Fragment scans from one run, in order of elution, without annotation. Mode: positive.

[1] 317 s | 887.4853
155.0692:56 173.0910:46 233.1345:44 385.1422:61 455.1910:44 715.8273:52 764.9529:46 868.4147:100 884.3567:74 884.4296:67

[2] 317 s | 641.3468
93.0718:81 105.0688:73 157.1051:73 199.1472:71 213.1258:79 259.1755:87 331.1870:69 560.2819:73 581.2576:100 639.3322:77

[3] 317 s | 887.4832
227.1416:71 262.0796:68 316.3246:100 331.1826:68 535.2776:71 687.0627:71 883.3552:84 883.4390:87 884.3882:87 885.4835:71

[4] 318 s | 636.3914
129.0694:37 141.0681:16 143.0830:24 157.1004:16 199.1478:31 259.1699:66 260.1720:19 319.1895:43 499.2507:17 559.2742:100

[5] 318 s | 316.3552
105.0333:18 106.0866:24 149.0589:100 150.0628:10 155.1056:5 203.1447:5 255.2328:11 279.2000:5 298.3078:6

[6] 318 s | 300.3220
97.1033:3 100.9361:3 241.0664:3 252.2671:12 253.2705:4 257.2408:3 264.2678:9 282.2790:100 283.2818:29 284.2724:3

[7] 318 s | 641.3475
93.0679:55 105.0704:69 129.0683:76 131.0877:76 157.0988:100 199.1480:64 247.1703:67 283.2710:51 300.2875:94 623.4543:46

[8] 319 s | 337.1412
105.0357:20 111.0803:18 122.0570:19 125.0965:21 150.0648:19 150.9966:19 194.1004:20 202.1004:20 290.0978:20 335.2208:100

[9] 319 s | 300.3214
112.1200:4 139.1502:5 163.0749:9 213.0967:4 252.2668:12 264.2671:9 281.2098:7 282.2778:100 283.2804:30 298.3437:5

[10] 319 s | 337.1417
107.0832:10 142.1304:10 149.1067:10 151.0943:11 184.1569:11 221.1469:9 241.1101:10 261.1470:10 301.1215:10 335.2195:100

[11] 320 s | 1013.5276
131.0843:59 141.0706:54 145.1030:47 155.0825:51 191.0847:53 221.1292:49 253.1529:54 391.2237:100 593.2739:49 953.4013:55

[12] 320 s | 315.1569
99.0553:5 105.0327:26 139.1079:6 149.0591:100 150.0626:15 151.0643:5 155.1031:7 163.0750:7 231.2139:5 295.2405:4

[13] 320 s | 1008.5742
187.1068:60 193.1001:58 195.1200:69 326.1366:58 331.2085:100 391.2261:83 451.2480:62 593.2654:77 893.3674:62 931.4159:77

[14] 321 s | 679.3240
107.0873:5 312.0380:4 337.1049:54 338.1079:16 363.1826:4 363.2068:5 365.1346:100 366.1385:21 367.1438:6 471.2656:4

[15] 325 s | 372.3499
105.0332:26 141.0894:4 149.0591:100 163.0746:6 171.1036:5 181.1154:4 200.0593:5 263.0784:4 354.2122:4 357.2046:5

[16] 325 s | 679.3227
117.0681:3 175.0689:4 192.0947:3 337.1027:45 338.1088:14 339.1085:4 365.1357:100 366.1381:15 367.1357:5 369.2166:3

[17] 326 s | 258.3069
106.0375:20 117.0910:31 129.0629:20 143.1028:28 163.0754:100 170.9606:21 171.0989:20 225.1534:22 240.2669:41 256.1526:21

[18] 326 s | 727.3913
105.0711:47 117.0700:61 225.1614:100 285.1839:42 286.1861:47 411.2347:77 412.2397:53 416.0684:67 434.0753:51 667.2856:59

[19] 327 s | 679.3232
337.1040:55 338.1071:9 339.1086:4 355.2186:6 361.2307:5 365.1350:100 365.8386:4 366.1383:24 367.1493:5 660.4709:4

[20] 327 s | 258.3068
105.0315:33 106.0386:25 157.0713:20 161.1324:20 163.0759:100 189.1080:35 201.1602:20 225.1862:34 240.1339:20 240.2676:29

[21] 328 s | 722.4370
117.0693:20 119.0864:22 145.0970:32 225.1632:20 285.1872:41 345.2052:59 405.2265:31 585.2893:18 645.3073:100 646.3164:85

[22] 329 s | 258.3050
105.0319:26 125.0961:35 141.0870:26 143.1086:29 163.0754:100 164.0779:49 240.1565:27 240.2705:29 244.0388:26 245.1209:31

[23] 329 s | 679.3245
165.0925:4 189.0590:4 336.1981:4 337.1029:46 338.1082:9 355.2805:4 365.1352:100 366.1395:25 367.1394:4 677.3500:4

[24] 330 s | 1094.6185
169.1018:60 205.1003:49 221.1339:49 357.2224:50 375.2301:49 417.2439:54 739.3372:60 799.3474:60 859.3740:62 919.3948:100

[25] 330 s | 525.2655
109.1007:100 125.0952:88 175.1110:70 211.1654:74 311.1362:84 314.1102:63 342.2403:60 489.3460:65 507.3836:70 523.3496:72

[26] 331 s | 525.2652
105.0319:68 147.1155:63 175.1084:73 391.2927:70 393.6717:77 425.2185:65 469.3343:77 489.3531:100 491.3653:80 523.3668:100

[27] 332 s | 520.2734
105.0323:33 149.0594:100 193.0835:39 194.0881:10 221.1118:13 293.1004:44 294.1086:8 337.1278:36 338.1277:9 503.1887:9

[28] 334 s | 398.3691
97.0642:47 146.0874:46 163.1117:65 209.1204:82 216.1228:91 239.1685:46 251.1244:44 339.2550:100 340.2745:53 356.2168:49

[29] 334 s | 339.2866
105.0326:9 121.0946:3 136.1110:3 163.0730:2 229.1596:3 311.2342:3 319.1513:3 337.1041:100 337.1721:3 337.2380:3

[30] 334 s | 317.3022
95.0888:8 105.0327:29 106.0359:9 111.1171:6 149.0584:100 150.0633:14 155.1445:12 235.2417:6 245.2256:6 281.2485:8

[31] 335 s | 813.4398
107.0853:41 117.0706:38 133.1008:40 183.1201:41 195.1173:73 203.0852:41 209.1355:70 251.1793:100 252.1828:38 733.3448:39

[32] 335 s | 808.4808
119.0848:20 133.1005:17 167.0885:26 209.1337:23 371.2230:38 431.2367:32 551.2949:17 671.3242:31 731.3489:100 732.3522:38

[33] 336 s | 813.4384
105.0716:72 141.0681:54 155.0842:75 157.1012:51 195.1154:82 251.1786:100 311.1982:81 313.2030:53 574.2670:58 733.3600:65

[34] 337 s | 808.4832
133.1001:26 251.1790:52 311.2029:26 371.2217:39 431.2420:84 432.2480:32 491.2650:35 672.3322:36 731.3504:100 732.3492:43

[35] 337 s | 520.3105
105.0335:34 117.0912:30 163.0756:100 164.0767:17 221.1142:24 239.1271:12 323.1411:12 324.1484:11 369.1294:20 437.2487:10

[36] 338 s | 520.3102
105.0328:42 117.0903:33 163.0753:100 163.1118:9 164.0782:29 171.1140:11 221.1184:26 312.1576:9 337.0957:14 369.1377:9

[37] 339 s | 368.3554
107.0978:24 111.0783:32 119.0881:18 278.2091:19 307.2646:58 308.2630:28 351.2495:30 352.2592:21 365.1288:28 366.1391:100

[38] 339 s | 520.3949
104.1049:54 105.0329:100 117.0904:69 118.0965:48 124.9988:54 163.0745:97 164.0789:92 184.0734:79 221.1198:54 369.1330:56

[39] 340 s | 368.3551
106.0866:13 155.2034:9 199.0877:10 215.1510:10 243.0983:9 307.2635:24 308.2676:15 336.2534:11 365.1408:9 366.1382:100

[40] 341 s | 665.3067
153.0904:6 224.1524:5 323.6714:6 337.1047:55 338.1049:5 351.1197:100 352.1269:17 431.0398:5 479.2804:5 663.3962:9

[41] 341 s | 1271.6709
351.2197:29 529.2919:34 731.3492:45 973.4354:61 1031.4520:39 1091.4639:68 1151.4852:84 1152.4774:44 1211.5170:100 1212.5114:59

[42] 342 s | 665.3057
159.0838:3 337.1042:64 338.1065:11 339.1108:3 349.2324:5 351.1201:100 352.1239:20 353.1277:5 419.2483:3 663.3947:5

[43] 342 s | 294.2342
95.0494:76 105.0746:83 109.1060:97 123.0785:100 131.0856:100 161.1316:83 197.0116:79 219.2249:83 273.1408:90 279.2368:79

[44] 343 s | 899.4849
95.0879:67 177.0925:67 183.1201:63 196.1279:64 207.1154:89 249.1624:80 337.2155:84 419.2244:70 539.2634:62 599.2811:100

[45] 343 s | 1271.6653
911.4006:27 971.4176:44 972.4237:25 1031.4536:43 1091.4668:45 1092.4736:59 1151.4868:100 1152.4865:46 1211.5060:57 1212.5172:86

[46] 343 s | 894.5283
129.0691:33 207.1138:27 277.1951:63 337.2209:40 397.2365:30 457.2604:23 517.2761:26 577.2995:42 817.3886:100 818.3839:39

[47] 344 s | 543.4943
135.0778:8 149.1335:6 227.1268:6 272.2221:100 273.2247:25 274.2295:8 337.1064:16 337.2406:6 489.4798:6 498.4809:6

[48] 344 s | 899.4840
119.0864:67 129.0698:63 143.0837:72 147.1163:59 195.1182:53 199.1451:62 277.1958:88 337.2138:100 599.2844:79 659.3102:71

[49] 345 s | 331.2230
105.0331:29 106.0346:3 123.0519:3 149.0596:100 150.0635:17 177.1295:3 202.9975:3 227.1058:4 235.0054:3 308.8993:3

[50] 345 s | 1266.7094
201.1289:39 233.1361:40 409.2534:100 529.2894:50 590.3222:45 1031.4467:54 1091.4607:67 1092.4718:54 1151.4971:70 1211.5035:68

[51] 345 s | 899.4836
105.0684:51 129.0691:52 207.1121:47 221.1284:45 236.1507:51 277.1981:100 337.2214:61 479.2277:50 719.3217:44 897.3771:46

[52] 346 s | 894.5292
117.0659:31 129.0682:32 141.0674:37 219.1167:32 277.1948:37 397.2416:28 457.2552:37 817.3889:100 818.3743:52 849.3280:32

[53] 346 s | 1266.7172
409.2512:32 529.2912:40 589.3095:38 851.3818:31 911.3909:34 1091.4644:75 1092.4673:34 1151.4865:100 1211.5052:60 1212.5015:34

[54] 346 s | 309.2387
135.0803:18 153.0908:23 163.0748:15 165.0900:18 166.0939:16 245.1866:14 291.1950:100 292.1977:21 293.2099:13 307.0894:18

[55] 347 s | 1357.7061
997.4429:56 1057.4559:35 1117.5034:46 1118.4817:46 1177.4974:37 1178.4669:36 1178.5150:54 1237.5199:100 1238.5369:46 1297.5519:48

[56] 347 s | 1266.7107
131.0846:39 169.1004:38 219.1182:45 265.1583:39 325.1799:38 971.4083:72 1091.4686:57 1151.4948:100 1152.4880:65 1211.5214:94

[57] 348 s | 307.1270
105.0331:19 109.0275:12 153.0912:21 163.0744:56 164.0791:16 165.0886:36 245.1915:16 263.2005:22 273.1854:16 291.1945:100

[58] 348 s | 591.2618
105.0347:13 163.0768:6 307.0931:100 308.0959:30 309.0974:8 337.0966:8 473.2017:7 559.2913:11 577.2980:7 589.3923:8

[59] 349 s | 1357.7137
1057.4701:36 1117.4858:37 1118.4731:30 1177.5142:66 1178.5205:33 1237.5233:85 1238.5189:73 1297.5551:100 1298.5529:49 1354.6318:31

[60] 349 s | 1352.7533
258.1308:49 435.2708:80 555.3217:69 998.4275:53 1117.4929:51 1177.4944:100 1237.5089:100 1238.5054:57 1297.5472:92 1298.5339:82

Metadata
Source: Homo sapiens
Mass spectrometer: maXis
Preparation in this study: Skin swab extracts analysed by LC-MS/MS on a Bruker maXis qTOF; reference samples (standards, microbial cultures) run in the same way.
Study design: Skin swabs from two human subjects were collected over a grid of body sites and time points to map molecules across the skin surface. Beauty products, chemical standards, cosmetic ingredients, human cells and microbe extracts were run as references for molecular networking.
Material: skin swab
Project: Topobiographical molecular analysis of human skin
